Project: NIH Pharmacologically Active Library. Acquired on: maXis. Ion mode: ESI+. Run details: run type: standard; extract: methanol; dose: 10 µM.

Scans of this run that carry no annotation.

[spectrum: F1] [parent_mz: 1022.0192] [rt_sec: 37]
M/Z & I \\
643.7045 & 10 \\
656.7322 & 11 \\
659.8575 & 7 \\
677.6708 & 7 \\
692.6643 & 8 \\
707.8906 & 14 \\
746.5746 & 11 \\
793.5878 & 14 \\
817.5558 & 15 \\
852.5688 & 9 \\
884.6063 & 13 \\
943.5698 & 13 \\
943.9958 & 100 \\
944.2546 & 15 \\
944.2974 & 10 \\
944.9789 & 16 \\
945.9250 & 17 \\
948.0197 & 12 \\
949.2273 & 6 \\
1001.9202 & 14 \\
1002.9032 & 11 \\
1013.9828 & 10 \\

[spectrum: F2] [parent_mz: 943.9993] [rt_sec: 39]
M/Z & I \\
207.2630 & 9 \\
304.6987 & 23 \\
347.9115 & 18 \\
411.6600 & 15 \\
426.9548 & 22 \\
454.8981 & 21 \\
467.8341 & 13 \\
485.7121 & 8 \\
486.6951 & 15 \\
498.5070 & 17 \\
511.9816 & 17 \\
679.7812 & 16 \\
702.6104 & 13 \\
726.6157 & 15 \\
734.6801 & 23 \\
753.7758 & 22 \\
765.0359 & 6 \\
775.8693 & 15 \\
806.3436 & 16 \\
934.4822 & 9 \\
941.7670 & 22 \\
943.9979 & 100 \\

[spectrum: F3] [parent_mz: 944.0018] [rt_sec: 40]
M/Z & I \\
129.9788 & 3 \\
379.8486 & 24 \\
448.7173 & 28 \\
458.8545 & 16 \\
460.5059 & 7 \\
498.4893 & 28 \\
513.7440 & 21 \\
516.8026 & 15 \\
520.7964 & 30 \\
526.0511 & 20 \\
551.3082 & 15 \\
765.5975 & 8 \\
777.9275 & 22 \\
787.7059 & 16 \\
878.1008 & 20 \\
937.3867 & 15 \\
943.9888 & 100 \\

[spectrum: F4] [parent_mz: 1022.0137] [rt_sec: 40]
M/Z & I \\
101.0005 & 11 \\
544.6921 & 14 \\
557.8278 & 22 \\
677.9766 & 13 \\
679.0705 & 9 \\
705.0657 & 19 \\
723.1112 & 28 \\
766.7434 & 13 \\
801.0624 & 16 \\
883.5707 & 21 \\
902.9865 & 12 \\
928.5596 & 14 \\
940.9488 & 17 \\
943.9863 & 100 \\
944.6033 & 20 \\
944.9692 & 40 \\
944.9886 & 33 \\
945.0092 & 21 \\
945.3375 & 11 \\
948.7429 & 11 \\
1001.9076 & 21 \\
1002.9473 & 18 \\

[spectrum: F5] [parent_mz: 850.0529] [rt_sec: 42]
M/Z & I \\
245.9397 & 29 \\
297.9514 & 26 \\
319.9454 & 17 \\
336.1187 & 23 \\
359.9567 & 16 \\
380.8772 & 28 \\
419.1604 & 16 \\
431.9454 & 28 \\
454.7707 & 17 \\
471.9759 & 19 \\
518.9630 & 17 \\
537.3776 & 25 \\
543.9398 & 30 \\
546.7425 & 22 \\
618.7780 & 23 \\
635.9615 & 20 \\
636.0217 & 28 \\
655.9520 & 23 \\
675.9775 & 17 \\
693.9849 & 18 \\
807.9931 & 100 \\
809.0143 & 49 \\

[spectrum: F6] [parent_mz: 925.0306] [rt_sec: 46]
M/Z & I \\
212.9084 & 3 \\
248.9204 & 3 \\
341.9432 & 5 \\
433.9390 & 4 \\
453.9534 & 6 \\
543.9688 & 3 \\
565.9606 & 9 \\
677.9791 & 12 \\
678.9660 & 6 \\
770.0135 & 4 \\
789.9922 & 19 \\
791.0035 & 5 \\
922.0102 & 100 \\
922.1799 & 3 \\
923.0133 & 41 \\

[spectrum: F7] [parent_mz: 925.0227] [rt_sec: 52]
M/Z & I \\
339.9329 & 4 \\
433.9442 & 3 \\
565.9612 & 4 \\
677.9749 & 6 \\
678.9681 & 4 \\
789.9924 & 13 \\
790.9810 & 3 \\
922.0122 & 100 \\
923.0139 & 32 \\

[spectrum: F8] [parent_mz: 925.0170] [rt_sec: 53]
M/Z & I \\
319.9452 & 3 \\
453.9502 & 5 \\
545.9625 & 3 \\
565.9624 & 3 \\
677.9798 & 9 \\
678.9788 & 4 \\
789.9915 & 13 \\
922.0090 & 100 \\
923.0143 & 36 \\

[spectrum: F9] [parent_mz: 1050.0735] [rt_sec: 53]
M/Z & I \\
129.0494 & 100 \\
130.0536 & 37 \\
175.9904 & 33 \\
316.8626 & 36 \\
479.3943 & 44 \\
483.0530 & 21 \\
545.9097 & 56 \\
574.4302 & 31 \\
587.0732 & 24 \\
596.6410 & 27 \\
666.9880 & 27 \\
677.9556 & 36 \\
717.9022 & 46 \\
718.6649 & 40 \\
789.9808 & 39 \\
838.0442 & 39 \\
843.2551 & 49 \\
845.9621 & 51 \\
921.9603 & 30 \\
922.0268 & 34 \\
933.2716 & 36 \\
1006.9851 & 34 \\

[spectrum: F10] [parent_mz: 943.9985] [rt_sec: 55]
M/Z & I \\
133.9893 & 61 \\
241.9142 & 59 \\
395.4677 & 54 \\
424.5031 & 45 \\
442.4741 & 49 \\
442.9934 & 92 \\
452.5536 & 53 \\
454.9575 & 38 \\
474.8296 & 37 \\
480.8902 & 53 \\
498.4803 & 38 \\
499.0003 & 100 \\
525.7726 & 46 \\
572.7667 & 46 \\
617.7634 & 42 \\
656.9413 & 47 \\
691.1564 & 53 \\
691.4180 & 34 \\
717.6570 & 62 \\
788.8401 & 45 \\
921.9895 & 51 \\
929.5907 & 45 \\

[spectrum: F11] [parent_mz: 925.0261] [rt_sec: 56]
M/Z & I \\
677.9713 & 5 \\
789.9896 & 11 \\
922.0082 & 100 \\
923.0142 & 33 \\

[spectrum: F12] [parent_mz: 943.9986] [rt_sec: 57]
M/Z & I \\
135.0049 & 21 \\
150.9754 & 19 \\
370.8679 & 22 \\
395.4794 & 14 \\
424.4907 & 17 \\
432.9096 & 14 \\
451.9778 & 13 \\
498.4935 & 21 \\
517.8209 & 15 \\
525.6995 & 13 \\
532.1719 & 22 \\
588.8878 & 22 \\
595.6981 & 21 \\
609.1956 & 21 \\
636.1270 & 16 \\
690.5964 & 10 \\
734.0380 & 23 \\
829.6072 & 13 \\
829.9626 & 11 \\
881.9500 & 14 \\
921.9844 & 15 \\
943.9993 & 100 \\

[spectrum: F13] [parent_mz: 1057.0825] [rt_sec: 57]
M/Z & I \\
136.0706 & 69 \\
137.0802 & 41 \\
207.0395 & 32 \\
461.9248 & 20 \\
563.1756 & 37 \\
567.7855 & 25 \\
622.7300 & 26 \\
654.6882 & 19 \\
678.9976 & 34 \\
736.4125 & 22 \\
790.1542 & 26 \\
818.6370 & 22 \\
834.2514 & 32 \\
868.4488 & 40 \\
942.0843 & 20 \\
943.9963 & 100 \\
944.1310 & 32 \\
945.0146 & 22 \\
945.0394 & 35 \\
946.9165 & 20 \\
959.8403 & 24 \\
1040.0695 & 33 \\

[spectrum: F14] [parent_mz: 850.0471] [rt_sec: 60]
M/Z & I \\
166.9527 & 22 \\
225.0563 & 15 \\
302.8946 & 20 \\
315.1430 & 17 \\
319.9167 & 20 \\
452.9539 & 21 \\
500.9983 & 23 \\
530.8090 & 20 \\
543.9581 & 15 \\
557.7897 & 16 \\
563.9550 & 15 \\
627.7064 & 16 \\
647.0715 & 16 \\
655.9714 & 16 \\
656.9919 & 15 \\
675.9698 & 54 \\
686.4131 & 17 \\
790.9933 & 12 \\
808.0065 & 100 \\
808.1752 & 20 \\
808.9855 & 20 \\
810.0038 & 19 \\

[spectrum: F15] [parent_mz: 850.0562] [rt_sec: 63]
M/Z & I \\
147.9849 & 30 \\
161.0398 & 23 \\
212.9200 & 20 \\
236.9835 & 29 \\
241.9049 & 22 \\
337.1302 & 28 \\
359.9378 & 22 \\
433.0381 & 25 \\
444.2091 & 22 \\
471.9538 & 25 \\
500.9941 & 20 \\
553.7689 & 19 \\
554.0031 & 29 \\
559.9450 & 23 \\
580.7394 & 22 \\
628.0060 & 23 \\
635.9584 & 18 \\
655.9418 & 21 \\
676.0345 & 26 \\
786.2151 & 19 \\
807.9988 & 100 \\
808.5322 & 22 \\

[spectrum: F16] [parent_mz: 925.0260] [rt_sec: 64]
M/Z & I \\
321.9263 & 3 \\
431.9481 & 3 \\
565.9650 & 5 \\
677.9811 & 12 \\
678.9653 & 4 \\
789.9934 & 14 \\
790.9899 & 4 \\
791.0231 & 4 \\
922.0110 & 100 \\
923.0114 & 36 \\

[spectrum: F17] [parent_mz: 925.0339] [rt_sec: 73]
M/Z & I \\
453.9483 & 5 \\
454.9262 & 3 \\
565.9551 & 4 \\
677.9738 & 13 \\
678.9749 & 4 \\
789.9865 & 10 \\
790.0923 & 3 \\
790.9993 & 5 \\
922.0123 & 100 \\
923.0128 & 40 \\

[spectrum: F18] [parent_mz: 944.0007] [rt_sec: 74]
M/Z & I \\
181.9303 & 16 \\
280.9712 & 18 \\
371.0556 & 18 \\
384.2989 & 14 \\
418.8464 & 12 \\
424.4659 & 22 \\
444.9096 & 15 \\
572.9235 & 15 \\
675.7029 & 10 \\
677.0332 & 8 \\
677.9501 & 11 \\
680.3931 & 9 \\
691.9515 & 7 \\
755.9461 & 11 \\
774.1345 & 20 \\
824.4270 & 11 \\
852.9284 & 10 \\
897.1103 & 17 \\
901.6346 & 12 \\
902.0351 & 14 \\
923.0661 & 11 \\
943.9991 & 100 \\

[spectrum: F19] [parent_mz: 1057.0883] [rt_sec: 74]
M/Z & I \\
60.9677 & 10 \\
98.0105 & 22 \\
136.0714 & 63 \\
252.8891 & 17 \\
253.0568 & 11 \\
299.8988 & 13 \\
299.9333 & 19 \\
441.9883 & 11 \\
656.8439 & 22 \\
657.9615 & 16 \\
667.6304 & 10 \\
693.9949 & 10 \\
799.8510 & 13 \\
800.6843 & 15 \\
880.0297 & 14 \\
941.6014 & 17 \\
943.9901 & 100 \\
944.9985 & 12 \\
945.0079 & 36 \\
977.9048 & 17 \\
985.6003 & 11 \\
1022.9825 & 12 \\

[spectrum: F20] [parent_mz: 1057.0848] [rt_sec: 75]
M/Z & I \\
108.0088 & 13 \\
115.1027 & 17 \\
136.0694 & 45 \\
142.0554 & 21 \\
154.0898 & 17 \\
372.6792 & 12 \\
404.9316 & 14 \\
448.8310 & 11 \\
462.8193 & 13 \\
516.6621 & 13 \\
546.7935 & 17 \\
696.9134 & 17 \\
790.8593 & 13 \\
879.2096 & 20 \\
922.0122 & 12 \\
943.9900 & 100 \\
944.0999 & 12 \\
944.1747 & 13 \\
944.9744 & 23 \\
945.0423 & 21 \\
975.9269 & 19 \\
995.9249 & 15 \\

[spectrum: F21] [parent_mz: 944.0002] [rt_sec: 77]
M/Z & I \\
72.9339 & 22 \\
189.0428 & 13 \\
257.1130 & 27 \\
386.4714 & 23 \\
423.9414 & 19 \\
442.4824 & 17 \\
450.2574 & 13 \\
451.4829 & 19 \\
480.4843 & 12 \\
501.8943 & 21 \\
507.5013 & 23 \\
514.7593 & 14 \\
527.8373 & 12 \\
538.8133 & 12 \\
684.0376 & 14 \\
738.7314 & 15 \\
750.5005 & 15 \\
796.7641 & 14 \\
865.6299 & 13 \\
903.0819 & 21 \\
922.0328 & 12 \\
943.9881 & 100 \\

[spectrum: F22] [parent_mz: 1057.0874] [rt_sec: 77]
M/Z & I \\
107.9654 & 20 \\
136.0734 & 47 \\
137.9485 & 12 \\
409.8849 & 17 \\
432.9925 & 21 \\
474.4436 & 14 \\
606.0656 & 17 \\
662.7131 & 17 \\
770.0092 & 12 \\
789.9675 & 17 \\
796.5450 & 19 \\
804.5980 & 13 \\
828.6216 & 17 \\
943.9926 & 100 \\
945.0040 & 53 \\
945.6798 & 13 \\
946.0165 & 12 \\
967.0003 & 16 \\
974.1061 & 11 \\
1022.9702 & 12 \\
1039.9668 & 15 \\
1040.9556 & 13 \\

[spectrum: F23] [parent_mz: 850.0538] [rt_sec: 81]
M/Z & I \\
175.9904 & 11 \\
203.9666 & 9 \\
234.2644 & 10 \\
359.2508 & 10 \\
403.9590 & 10 \\
411.9304 & 9 \\
416.9465 & 14 \\
455.2885 & 10 \\
484.8656 & 10 \\
492.3446 & 18 \\
523.9258 & 10 \\
563.9552 & 11 \\
583.9668 & 10 \\
586.7404 & 10 \\
632.3576 & 9 \\
638.7751 & 15 \\
675.9771 & 25 \\
750.8330 & 11 \\
806.7276 & 14 \\
807.6946 & 20 \\
808.0034 & 100 \\
809.0040 & 23 \\

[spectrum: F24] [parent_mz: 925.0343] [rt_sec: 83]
M/Z & I \\
247.9279 & 3 \\
453.9330 & 4 \\
565.9635 & 4 \\
677.9752 & 6 \\
678.9629 & 3 \\
789.9931 & 12 \\
922.0098 & 100 \\
923.0141 & 28 \\
925.0254 & 3 \\

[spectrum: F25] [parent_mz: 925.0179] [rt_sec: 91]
M/Z & I \\
149.9475 & 3 \\
238.9550 & 4 \\
321.9312 & 5 \\
341.9318 & 3 \\
453.9421 & 7 \\
545.9564 & 5 \\
565.9720 & 4 \\
566.9501 & 3 \\
675.9905 & 3 \\
677.9836 & 14 \\
678.9634 & 4 \\
789.9974 & 18 \\
791.0019 & 4 \\
921.9032 & 3 \\
922.0126 & 100 \\
923.0129 & 34 \\

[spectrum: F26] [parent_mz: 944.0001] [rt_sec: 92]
M/Z & I \\
132.9912 & 17 \\
158.9728 & 26 \\
302.8808 & 21 \\
309.3333 & 20 \\
365.0039 & 17 \\
377.9771 & 18 \\
395.4873 & 21 \\
411.8698 & 19 \\
424.4825 & 17 \\
451.5041 & 14 \\
460.9543 & 16 \\
489.9892 & 28 \\
543.7493 & 22 \\
575.7140 & 15 \\
590.0765 & 18 \\
659.1058 & 20 \\
696.0992 & 19 \\
764.6832 & 18 \\
821.9318 & 16 \\
902.9622 & 17 \\
903.0579 & 19 \\
944.0012 & 100 \\

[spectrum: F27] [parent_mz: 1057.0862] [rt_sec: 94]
M/Z & I \\
135.0534 & 20 \\
136.0743 & 55 \\
137.0802 & 20 \\
437.1813 & 15 \\
470.9040 & 12 \\
514.7863 & 14 \\
619.5058 & 14 \\
670.7352 & 16 \\
748.6640 & 15 \\
774.6608 & 12 \\
929.7360 & 13 \\
930.5009 & 14 \\
943.7955 & 16 \\
943.9927 & 100 \\
944.9781 & 17 \\
945.0165 & 26 \\
951.8900 & 16 \\
1006.9280 & 17 \\
1006.9723 & 14 \\
1021.8882 & 16 \\
1037.9330 & 16 \\
1037.9999 & 12 \\

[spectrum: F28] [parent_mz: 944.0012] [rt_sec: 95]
M/Z & I \\
107.9674 & 17 \\
143.9284 & 12 \\
249.0738 & 23 \\
386.4772 & 18 \\
395.1152 & 20 \\
395.4793 & 23 \\
427.0162 & 17 \\
475.8143 & 25 \\
480.5059 & 16 \\
489.5045 & 17 \\
551.7704 & 12 \\
565.9703 & 14 \\
580.7102 & 17 \\
595.4065 & 14 \\
600.7557 & 13 \\
709.4266 & 15 \\
754.7318 & 18 \\
779.0042 & 15 \\
819.0525 & 18 \\
901.9958 & 13 \\
926.1465 & 13 \\
943.9972 & 100 \\

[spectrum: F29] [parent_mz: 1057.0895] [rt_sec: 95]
M/Z & I \\
136.0740 & 89 \\
249.1492 & 27 \\
491.8676 & 19 \\
493.8339 & 16 \\
582.8032 & 16 \\
587.7338 & 15 \\
593.4800 & 26 \\
607.5165 & 17 \\
618.0154 & 18 \\
642.2556 & 18 \\
675.4494 & 24 \\
745.1173 & 22 \\
786.6276 & 15 \\
819.6906 & 16 \\
828.7243 & 15 \\
903.0336 & 19 \\
910.7836 & 18 \\
928.6437 & 14 \\
943.7750 & 19 \\
943.9905 & 100 \\
944.8594 & 19 \\
944.9979 & 21 \\

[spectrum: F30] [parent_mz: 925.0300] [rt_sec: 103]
M/Z & I \\
321.9332 & 3 \\
565.9575 & 4 \\
566.9603 & 4 \\
677.9799 & 10 \\
678.9849 & 5 \\
789.9879 & 11 \\
922.0099 & 100 \\
923.0132 & 27 \\

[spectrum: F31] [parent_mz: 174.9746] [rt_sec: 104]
M/Z & I \\
107.1088 & 11 \\
138.9479 & 100 \\
148.0236 & 30 \\
156.9592 & 37 \\
158.9578 & 24 \\

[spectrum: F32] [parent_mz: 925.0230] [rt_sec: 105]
M/Z & I \\
321.9284 & 6 \\
565.9601 & 6 \\
677.9778 & 11 \\
789.9918 & 20 \\
790.9959 & 4 \\
922.0107 & 100 \\
923.0104 & 40 \\

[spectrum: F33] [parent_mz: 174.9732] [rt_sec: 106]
M/Z & I \\
127.8253 & 34 \\
137.9555 & 18 \\
138.9566 & 100 \\
139.9497 & 59 \\
156.9592 & 38 \\
157.9657 & 37 \\
174.9706 & 36 \\

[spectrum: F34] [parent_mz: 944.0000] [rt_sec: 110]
M/Z & I \\
133.9823 & 12 \\
261.0726 & 10 \\
442.4612 & 13 \\
498.5021 & 11 \\
514.1270 & 8 \\
521.8184 & 10 \\
551.7844 & 11 \\
563.7281 & 11 \\
567.2636 & 12 \\
592.9080 & 17 \\
634.7369 & 10 \\
653.3646 & 10 \\
657.9869 & 8 \\
675.8115 & 11 \\
823.0103 & 12 \\
835.9822 & 10 \\
843.5609 & 9 \\
849.6010 & 10 \\
901.9872 & 13 \\
904.0004 & 12 \\
907.9266 & 11 \\
943.9932 & 100 \\

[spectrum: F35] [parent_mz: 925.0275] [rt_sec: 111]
M/Z & I \\
250.9086 & 4 \\
433.9456 & 4 \\
453.9440 & 5 \\
545.9641 & 4 \\
565.9599 & 6 \\
677.9814 & 10 \\
789.9896 & 10 \\
790.9886 & 8 \\
922.0092 & 100 \\
923.0181 & 33 \\

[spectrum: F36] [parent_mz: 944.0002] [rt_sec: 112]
M/Z & I \\
164.9144 & 18 \\
424.4946 & 27 \\
441.2982 & 13 \\
505.7897 & 16 \\
507.5414 & 19 \\
509.8982 & 15 \\
568.7388 & 18 \\
572.7234 & 11 \\
585.1793 & 14 \\
635.0579 & 15 \\
664.2098 & 16 \\
680.0661 & 27 \\
765.7565 & 13 \\
769.9978 & 12 \\
787.6662 & 13 \\
803.5535 & 22 \\
818.8474 & 13 \\
902.0121 & 11 \\
908.8384 & 14 \\
922.0323 & 24 \\
935.0596 & 19 \\
943.9910 & 100 \\

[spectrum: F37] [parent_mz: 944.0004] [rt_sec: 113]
M/Z & I \\
54.9836 & 20 \\
135.0003 & 21 \\
406.8283 & 28 \\
448.9449 & 18 \\
482.1873 & 14 \\
488.8137 & 17 \\
498.5069 & 15 \\
619.2236 & 14 \\
620.1253 & 16 \\
626.7596 & 23 \\
669.7873 & 16 \\
692.6903 & 18 \\
711.3845 & 18 \\
769.9375 & 19 \\
820.6144 & 16 \\
855.5524 & 23 \\
901.9579 & 15 \\
902.0057 & 16 \\
902.0954 & 21 \\
903.0342 & 14 \\
941.5042 & 21 \\
943.9877 & 100 \\

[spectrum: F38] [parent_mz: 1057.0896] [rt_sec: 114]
M/Z & I \\
114.1013 & 25 \\
136.0728 & 66 \\
137.0756 & 23 \\
140.0674 & 29 \\
185.0524 & 24 \\
357.8640 & 23 \\
377.8650 & 14 \\
623.7984 & 14 \\
670.2561 & 19 \\
748.7731 & 19 \\
777.0948 & 18 \\
777.7053 & 23 \\
821.4243 & 19 \\
839.9352 & 18 \\
846.9061 & 17 \\
882.2635 & 14 \\
919.5507 & 24 \\
922.0148 & 26 \\
943.9902 & 100 \\
944.0954 & 21 \\
944.9926 & 29 \\
952.0131 & 14 \\

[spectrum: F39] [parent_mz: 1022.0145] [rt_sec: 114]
M/Z & I \\
383.8115 & 43 \\
611.6692 & 18 \\
613.6594 & 16 \\
657.8190 & 22 \\
664.1486 & 8 \\
754.3331 & 32 \\
762.6814 & 45 \\
829.6762 & 38 \\
837.6295 & 18 \\
929.7242 & 9 \\
943.9996 & 100 \\
944.2456 & 24 \\
944.9456 & 25 \\
945.0190 & 39 \\
945.6738 & 33 \\
950.2821 & 14 \\

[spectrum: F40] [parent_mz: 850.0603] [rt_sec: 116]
M/Z & I \\
156.9965 & 21 \\
193.9950 & 20 \\
252.0037 & 22 \\
257.9466 & 15 \\
269.9716 & 21 \\
368.9768 & 18 \\
400.8448 & 22 \\
479.9783 & 16 \\
512.7697 & 16 \\
543.9829 & 22 \\
614.2067 & 19 \\
621.5087 & 19 \\
635.8809 & 16 \\
672.1173 & 17 \\
675.9373 & 20 \\
687.6392 & 15 \\
695.9943 & 19 \\
742.6855 & 16 \\
807.9969 & 100 \\
808.9706 & 25 \\
808.9943 & 16 \\
809.0097 & 29 \\

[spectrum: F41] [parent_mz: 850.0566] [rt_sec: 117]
M/Z & I \\
108.1474 & 42 \\
201.0352 & 31 \\
322.9175 & 36 \\
453.9558 & 34 \\
454.8510 & 40 \\
471.9626 & 34 \\
472.9532 & 32 \\
512.1568 & 34 \\
543.9348 & 31 \\
544.9518 & 31 \\
563.9786 & 38 \\
601.9613 & 29 \\
635.9460 & 30 \\
638.6793 & 30 \\
655.9669 & 29 \\
657.9462 & 35 \\
670.4670 & 32 \\
675.9827 & 36 \\
768.9930 & 29 \\
807.9896 & 100 \\
808.1130 & 56 \\
810.0284 & 38 \\

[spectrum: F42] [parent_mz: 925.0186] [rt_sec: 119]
M/Z & I \\
321.9279 & 4 \\
433.9395 & 4 \\
545.9524 & 3 \\
565.9630 & 7 \\
657.9656 & 3 \\
677.9795 & 9 \\
789.9907 & 11 \\
790.9791 & 4 \\
922.0112 & 100 \\
923.0143 & 34 \\

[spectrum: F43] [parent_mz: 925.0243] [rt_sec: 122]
M/Z & I \\
321.9311 & 5 \\
454.9417 & 3 \\
565.9601 & 6 \\
566.9688 & 3 \\
677.9755 & 9 \\
789.9937 & 15 \\
790.9867 & 4 \\
791.9946 & 4 \\
922.0098 & 100 \\
923.0150 & 35 \\

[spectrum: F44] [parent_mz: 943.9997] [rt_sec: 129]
M/Z & I \\
136.0685 & 28 \\
322.3208 & 8 \\
329.9550 & 31 \\
403.1715 & 11 \\
431.3624 & 18 \\
451.4873 & 22 \\
480.4583 & 19 \\
517.7667 & 12 \\
565.9612 & 16 \\
574.8979 & 19 \\
582.5347 & 14 \\
598.7432 & 13 \\
621.9259 & 18 \\
648.7996 & 16 \\
666.3561 & 24 \\
679.0757 & 13 \\
718.6011 & 14 \\
739.7924 & 25 \\
769.9653 & 19 \\
837.8543 & 7 \\
910.2078 & 10 \\
943.9893 & 100 \\

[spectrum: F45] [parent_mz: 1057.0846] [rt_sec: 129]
M/Z & I \\
114.1014 & 30 \\
132.9821 & 17 \\
136.0725 & 66 \\
253.9982 & 36 \\
254.8649 & 19 \\
298.9933 & 21 \\
511.2928 & 33 \\
588.7914 & 21 \\
612.2454 & 27 \\
685.1158 & 25 \\
761.0829 & 28 \\
829.9630 & 17 \\
871.6839 & 28 \\
943.9850 & 100 \\
944.9886 & 34 \\
945.0743 & 33 \\
945.7352 & 17 \\
945.9678 & 16 \\
946.0107 & 21 \\
1031.9148 & 17 \\
1038.8892 & 18 \\
1039.9222 & 17 \\

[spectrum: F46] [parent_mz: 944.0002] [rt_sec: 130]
M/Z & I \\
133.9754 & 24 \\
360.9770 & 26 \\
373.0175 & 17 \\
395.4796 & 23 \\
485.0499 & 11 \\
507.4835 & 28 \\
508.0710 & 12 \\
533.2286 & 12 \\
613.2355 & 18 \\
676.7385 & 15 \\
679.9368 & 11 \\
711.6075 & 17 \\
723.7321 & 10 \\
832.2064 & 19 \\
867.6340 & 24 \\
871.9894 & 10 \\
893.0975 & 17 \\
903.0402 & 14 \\
913.6937 & 9 \\
922.0088 & 16 \\
926.9227 & 19 \\
943.9962 & 100 \\

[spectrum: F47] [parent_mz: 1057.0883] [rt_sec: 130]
M/Z & I \\
91.8829 & 16 \\
132.1136 & 20 \\
136.0713 & 100 \\
137.0733 & 26 \\
140.0722 & 21 \\
155.0822 & 18 \\
294.9460 & 15 \\
415.7365 & 17 \\
480.8946 & 17 \\
514.4117 & 20 \\
591.1602 & 17 \\
611.7184 & 13 \\
615.8110 & 19 \\
678.7593 & 16 \\
733.9843 & 14 \\
830.2382 & 15 \\
922.0209 & 19 \\
943.9899 & 86 \\
944.9820 & 21 \\
945.0436 & 15 \\
946.7025 & 13 \\
947.0026 & 19 \\

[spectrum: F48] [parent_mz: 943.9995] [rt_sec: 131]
M/Z & I \\
141.0112 & 11 \\
356.2805 & 16 \\
441.0475 & 10 \\
455.8960 & 21 \\
492.7643 & 21 \\
500.9138 & 17 \\
513.0807 & 13 \\
601.0486 & 17 \\
601.9077 & 13 \\
612.8312 & 25 \\
722.2548 & 18 \\
745.7207 & 12 \\
749.7535 & 15 \\
754.6007 & 17 \\
764.6832 & 14 \\
769.9925 & 14 \\
815.5363 & 19 \\
847.6879 & 15 \\
883.9785 & 13 \\
903.7697 & 9 \\
922.7761 & 13 \\
943.9905 & 100 \\

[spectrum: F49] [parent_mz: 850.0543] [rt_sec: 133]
M/Z & I \\
200.9874 & 14 \\
279.9581 & 26 \\
321.9243 & 21 \\
372.1339 & 15 \\
391.9175 & 28 \\
404.8837 & 18 \\
404.9318 & 31 \\
424.8846 & 21 \\
432.8311 & 14 \\
458.7820 & 15 \\
563.9503 & 19 \\
584.0007 & 14 \\
664.0821 & 15 \\
675.9763 & 21 \\
676.0139 & 15 \\
693.9849 & 17 \\
695.9788 & 15 \\
807.4574 & 23 \\
807.7145 & 22 \\
807.9999 & 100 \\
808.9766 & 25 \\
809.0214 & 19 \\

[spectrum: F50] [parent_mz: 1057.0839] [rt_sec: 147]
M/Z & I \\
136.0737 & 54 \\
395.1513 & 8 \\
486.7304 & 7 \\
517.3685 & 12 \\
560.7839 & 12 \\
587.0302 & 8 \\
600.6784 & 12 \\
753.3827 & 9 \\
789.9590 & 7 \\
790.0093 & 14 \\
813.7363 & 11 \\
831.0646 & 7 \\
898.7454 & 12 \\
925.0819 & 8 \\
925.1909 & 6 \\
936.8996 & 8 \\
941.4437 & 7 \\
943.9785 & 100 \\
944.2366 & 13 \\
944.9677 & 33 \\
993.9418 & 7 \\
1021.8926 & 9 \\

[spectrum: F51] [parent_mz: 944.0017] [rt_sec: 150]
M/Z & I \\
129.9901 & 14 \\
137.0266 & 18 \\
420.9265 & 18 \\
451.4955 & 16 \\
480.5060 & 10 \\
495.7820 & 22 \\
498.4800 & 10 \\
513.6624 & 11 \\
608.0072 & 11 \\
627.0484 & 14 \\
645.7003 & 15 \\
657.9820 & 23 \\
770.0476 & 19 \\
789.9974 & 10 \\
808.1470 & 11 \\
816.7531 & 13 \\
824.1243 & 9 \\
834.9872 & 19 \\
879.8763 & 13 \\
883.5760 & 10 \\
942.0474 & 14 \\
943.9927 & 100 \\

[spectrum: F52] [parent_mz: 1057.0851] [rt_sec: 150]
M/Z & I \\
114.1013 & 20 \\
136.0750 & 35 \\
137.0732 & 13 \\
186.9034 & 14 \\
383.7607 & 20 \\
594.7754 & 15 \\
634.0854 & 17 \\
734.6688 & 14 \\
788.4932 & 21 \\
789.9918 & 20 \\
848.2326 & 15 \\
877.8879 & 14 \\
890.8917 & 13 \\
907.2133 & 12 \\
941.5283 & 15 \\
943.9851 & 100 \\
944.9304 & 30 \\
944.9408 & 12 \\
945.0155 & 49 \\
945.1104 & 15 \\
945.9943 & 15 \\
1021.9008 & 18 \\

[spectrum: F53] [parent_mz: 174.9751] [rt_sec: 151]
M/Z & I \\
100.9084 & 53 \\
120.9403 & 57 \\
121.8965 & 35 \\
134.9424 & 33 \\
138.9528 & 100 \\
139.0493 & 18 \\
140.9521 & 33 \\
156.9696 & 62 \\

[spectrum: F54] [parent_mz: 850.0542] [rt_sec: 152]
M/Z & I \\
129.8517 & 14 \\
175.9799 & 30 \\
227.9139 & 25 \\
330.0056 & 26 \\
358.8662 & 15 \\
443.3705 & 20 \\
451.9510 & 23 \\
460.9629 & 22 \\
494.7413 & 18 \\
524.9560 & 17 \\
544.9940 & 15 \\
563.9798 & 21 \\
567.1692 & 21 \\
665.9451 & 14 \\
676.0037 & 16 \\
691.3866 & 30 \\
695.9786 & 18 \\
711.3685 & 15 \\
781.7122 & 23 \\
807.9972 & 100 \\
808.0899 & 19 \\
809.0065 & 19 \\

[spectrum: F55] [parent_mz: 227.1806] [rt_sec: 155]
M/Z & I \\
97.0513 & 38 \\
114.0927 & 100 \\
115.0899 & 29 \\
138.9625 & 24 \\
157.9881 & 41 \\
182.0055 & 28 \\
186.9769 & 57 \\
195.0666 & 30 \\

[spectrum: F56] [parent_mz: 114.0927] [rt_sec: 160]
M/Z & I \\
96.0812 & 100 \\

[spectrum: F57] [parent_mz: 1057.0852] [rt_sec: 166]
M/Z & I \\
66.9056 & 24 \\
83.8842 & 14 \\
135.0003 & 23 \\
136.0736 & 94 \\
201.2188 & 16 \\
227.0944 & 20 \\
256.8706 & 19 \\
514.7911 & 14 \\
539.7425 & 21 \\
647.1226 & 16 \\
664.9851 & 20 \\
674.0902 & 17 \\
739.7653 & 17 \\
792.9935 & 15 \\
804.7111 & 15 \\
871.7662 & 14 \\
884.3162 & 22 \\
943.9864 & 100 \\
944.9823 & 15 \\
946.0094 & 21 \\
947.4804 & 17 \\
995.9881 & 14 \\

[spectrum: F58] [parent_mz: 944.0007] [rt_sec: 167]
M/Z & I \\
226.9474 & 16 \\
288.0412 & 27 \\
316.2217 & 22 \\
377.9230 & 28 \\
413.9041 & 19 \\
423.3761 & 13 \\
442.9514 & 31 \\
443.4878 & 24 \\
480.4974 & 28 \\
571.7001 & 13 \\
577.7885 & 15 \\
614.2709 & 14 \\
647.2844 & 14 \\
656.2424 & 16 \\
666.8184 & 13 \\
714.0942 & 17 \\
743.7926 & 14 \\
747.6896 & 16 \\
758.6686 & 19 \\
784.6531 & 17 \\
937.5814 & 17 \\
943.9871 & 100 \\

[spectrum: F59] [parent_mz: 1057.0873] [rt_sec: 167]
M/Z & I \\
136.0708 & 41 \\
137.0732 & 17 \\
305.9227 & 22 \\
405.7651 & 24 \\
480.0612 & 22 \\
561.9766 & 16 \\
575.9432 & 15 \\
602.8359 & 22 \\
604.8608 & 17 \\
641.4037 & 20 \\
676.8264 & 21 \\
689.6867 & 17 \\
701.6766 & 21 \\
769.0264 & 16 \\
814.4285 & 19 \\
870.2739 & 16 \\
921.7366 & 22 \\
943.9699 & 100 \\
944.9801 & 28 \\
944.9916 & 39 \\
946.0532 & 17 \\
946.2675 & 16 \\

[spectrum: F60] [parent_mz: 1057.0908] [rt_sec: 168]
M/Z & I \\
136.0734 & 59 \\
321.9205 & 17 \\
324.9415 & 24 \\
384.3419 & 23 \\
434.2855 & 33 \\
513.6760 & 16 \\
538.7808 & 38 \\
585.7766 & 34 \\
602.9825 & 16 \\
703.5811 & 29 \\
764.8483 & 23 \\
776.4400 & 33 \\
795.7979 & 28 \\
798.5740 & 20 \\
922.0205 & 27 \\
923.0179 & 23 \\
943.9951 & 100 \\
945.0015 & 59 \\
945.9551 & 20 \\
964.6991 & 17 \\
1005.9367 & 26 \\
1006.9722 & 23 \\

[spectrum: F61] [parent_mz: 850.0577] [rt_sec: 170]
M/Z & I \\
135.9733 & 31 \\
175.9904 & 38 \\
299.0551 & 28 \\
344.2717 & 27 \\
346.9098 & 31 \\
352.9038 & 30 \\
411.9385 & 32 \\
412.1042 & 37 \\
428.0864 & 26 \\
432.8807 & 23 \\
443.1441 & 22 \\
478.4796 & 24 \\
524.8146 & 23 \\
543.9598 & 27 \\
558.9987 & 41 \\
566.5152 & 24 \\
577.0185 & 27 \\
675.9774 & 22 \\
776.0409 & 23 \\
776.1130 & 23 \\
807.9936 & 100 \\
809.0089 & 31 \\

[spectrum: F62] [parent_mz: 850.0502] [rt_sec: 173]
M/Z & I \\
182.9761 & 24 \\
234.9625 & 17 \\
254.8108 & 17 \\
256.9598 & 18 \\
319.9417 & 18 \\
378.9063 & 21 \\
383.8270 & 17 \\
388.9874 & 19 \\
430.8787 & 17 \\
497.7649 & 17 \\
504.0055 & 18 \\
518.4822 & 17 \\
523.9440 & 20 \\
541.2599 & 16 \\
546.9424 & 26 \\
606.5849 & 21 \\
676.9868 & 18 \\
686.0222 & 19 \\
737.8768 & 20 \\
807.9995 & 100 \\
808.9967 & 38 \\
809.9984 & 16 \\

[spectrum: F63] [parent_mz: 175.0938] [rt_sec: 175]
M/Z & I \\
47.9772 & 39 \\
81.9504 & 28 \\
117.0455 & 42 \\
119.0631 & 51 \\
133.0440 & 40 \\
138.9531 & 41 \\
145.0370 & 50 \\
146.0420 & 60 \\
153.9243 & 39 \\
156.9671 & 55 \\
159.0506 & 30 \\
162.1013 & 100 \\
162.1230 & 62 \\
